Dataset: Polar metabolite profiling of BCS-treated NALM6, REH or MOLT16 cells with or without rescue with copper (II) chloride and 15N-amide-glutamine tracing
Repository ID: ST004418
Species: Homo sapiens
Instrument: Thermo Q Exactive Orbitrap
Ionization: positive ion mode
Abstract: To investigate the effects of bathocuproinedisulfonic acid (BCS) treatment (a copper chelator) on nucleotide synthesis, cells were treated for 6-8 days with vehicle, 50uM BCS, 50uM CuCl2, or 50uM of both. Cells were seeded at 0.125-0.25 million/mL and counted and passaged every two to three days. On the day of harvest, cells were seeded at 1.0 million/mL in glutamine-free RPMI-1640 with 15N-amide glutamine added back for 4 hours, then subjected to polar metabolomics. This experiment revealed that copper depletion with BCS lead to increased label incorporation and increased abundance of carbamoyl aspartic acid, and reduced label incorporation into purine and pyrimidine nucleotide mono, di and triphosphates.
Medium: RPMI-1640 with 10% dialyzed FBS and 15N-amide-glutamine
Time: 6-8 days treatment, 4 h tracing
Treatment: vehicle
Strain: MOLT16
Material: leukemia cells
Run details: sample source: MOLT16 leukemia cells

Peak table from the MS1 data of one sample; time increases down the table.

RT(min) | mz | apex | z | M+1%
1.77 | 85.398 | 6.3e5 | - | -
1.77 | 854.563 | 5.9e5 | 1 | 60
1.77 | 773.582 | 5.3e5 | - | -
1.77 | 87.399 | 5.2e5 | - | -
1.77 | 90.066 | 5.1e5 | - | -
1.77 | 858.594 | 5.1e5 | 1 | 53
1.77 | 89.842 | 3.9e5 | - | -
1.77 | 800.610 | 3.9e5 | - | -
1.77 | 436.341 | 3.6e5 | - | -
1.77 | 88.289 | 3.5e5 | - | -
1.77 | 84.619 | 3.2e5 | - | -
1.77 | 85.510 | 3.2e5 | - | -
1.77 | 520.509 | 3.0e5 | - | -
1.77 | 88.513 | 3.0e5 | - | -
1.77 | 87.623 | 2.9e5 | - | -
1.77 | 722.507 | 2.9e5 | - | -
1.77 | 880.585 | 2.9e5 | 1 | 62
1.77 | 81.393 | 2.8e5 | - | -
1.77 | 722.593 | 2.5e5 | - | -
1.77 | 90.178 | 2.5e5 | - | -
1.77 | 658.290 | 2.4e5 | - | -
1.77 | 87.511 | 2.3e5 | - | -
1.77 | 691.309 | 2.2e5 | - | -
1.77 | 86.950 | 2.2e5 | - | -
1.77 | 87.175 | 2.0e5 | - | -
1.77 | 740.555 | 2.0e5 | - | -
1.77 | 85.397 | 2.0e5 | - | -
1.77 | 82.955 | 1.9e5 | - | -
1.77 | 84.732 | 1.9e5 | - | -
1.77 | 716.519 | 1.6e5 | - | -
1.77 | 82.951 | 1.5e5 | - | -
1.77 | 88.065 | 1.4e5 | - | -
1.79 | 81.394 | 9.2e5 | - | -
1.79 | 830.567 | 8.8e5 | 1 | 61
1.79 | 184.074 | 7.5e5 | - | -
1.79 | 756.547 | 7.1e5 | 1 | 58
1.79 | 124.083 | 5.7e5 | - | -
1.79 | 279.158 | 5.0e5 | - | -
1.79 | 190.050 | 3.7e5 | - | -
1.79 | 664.458 | 3.6e5 | - | -
1.79 | 79.841 | 3.0e5 | - | -
1.79 | 87.063 | 2.9e5 | - | -
1.79 | 532.386 | 1.9e5 | - | -
1.79 | 88.624 | 1.5e5 | - | -
1.82 | 352.320 | 6.2e5 | - | -
1.82 | 338.341 | 4.1e5 | - | -
1.82 | 150.027 | 3.3e5 | - | -
1.82 | 797.583 | 3.2e5 | 1 | 79
1.82 | 81.618 | 2.3e5 | - | -
1.82 | 822.596 | 1.7e5 | - | -
1.84 | 336.325 | 4.5e5 | - | -
1.84 | 754.529 | 3.9e5 | - | -
1.84 | 772.542 | 3.9e5 | - | -
1.84 | 312.325 | 3.9e5 | - | -
1.84 | 793.552 | 3.5e5 | - | -
1.84 | 704.518 | 3.3e5 | - | -
1.84 | 775.635 | 3.3e5 | - | -
1.84 | 860.608 | 3.0e5 | - | -
1.84 | 729.523 | 2.6e5 | - | -
1.84 | 760.650 | 2.5e5 | - | -
1.84 | 742.572 | 2.3e5 | - | -
1.84 | 620.433 | 2.3e5 | - | -
1.87 | 470.068 | 6.6e5 | - | -
1.87 | 773.618 | 4.5e5 | - | -
1.87 | 421.317 | 3.4e5 | - | -
1.87 | 221.117 | 3.1e5 | - | -
1.87 | 466.175 | 2.7e5 | - | -
1.87 | 690.536 | 2.6e5 | - | -
1.87 | 804.549 | 2.1e5 | - | -
1.87 | 558.317 | 2.0e5 | - | -
1.87 | 806.602 | 1.8e5 | - | -
1.87 | 791.620 | 1.6e5 | - | -
1.89 | 124.083 | 4.8e5 | - | -
1.89 | 312.100 | 4.7e5 | - | -
1.89 | 284.069 | 4.1e5 | - | -
1.89 | 781.588 | 3.9e5 | - | -
1.89 | 295.189 | 3.0e5 | - | -
1.89 | 344.156 | 2.4e5 | - | -
1.89 | 406.999 | 1.9e5 | - | -
1.89 | 776.603 | 1.5e5 | - | -
1.91 | 707.538 | 9.7e5 | 1 | 26
1.91 | 728.519 | 6.1e5 | - | -
1.91 | 774.630 | 5.8e5 | - | -
1.91 | 327.007 | 3.6e5 | - | -
1.91 | 89.842 | 3.2e5 | - | -
1.91 | 401.340 | 3.0e5 | - | -
1.91 | 813.679 | 3.0e5 | - | -
1.91 | 554.286 | 3.0e5 | - | -
1.91 | 675.538 | 2.9e5 | - | -
1.91 | 354.335 | 2.2e5 | - | -
1.91 | 449.348 | 1.9e5 | - | -
1.91 | 742.534 | 1.7e5 | - | -
1.94 | 701.554 | 1.0e6 | 1 | 38
1.94 | 530.289 | 1.0e6 | 1 | 23
1.94 | 721.589 | 9.5e5 | - | -
1.94 | 724.548 | 9.0e5 | 1 | 50
1.94 | 118.065 | 7.5e5 | - | -
1.94 | 796.579 | 6.7e5 | - | -
1.94 | 795.568 | 4.3e5 | - | -
1.94 | 329.004 | 4.0e5 | - | -
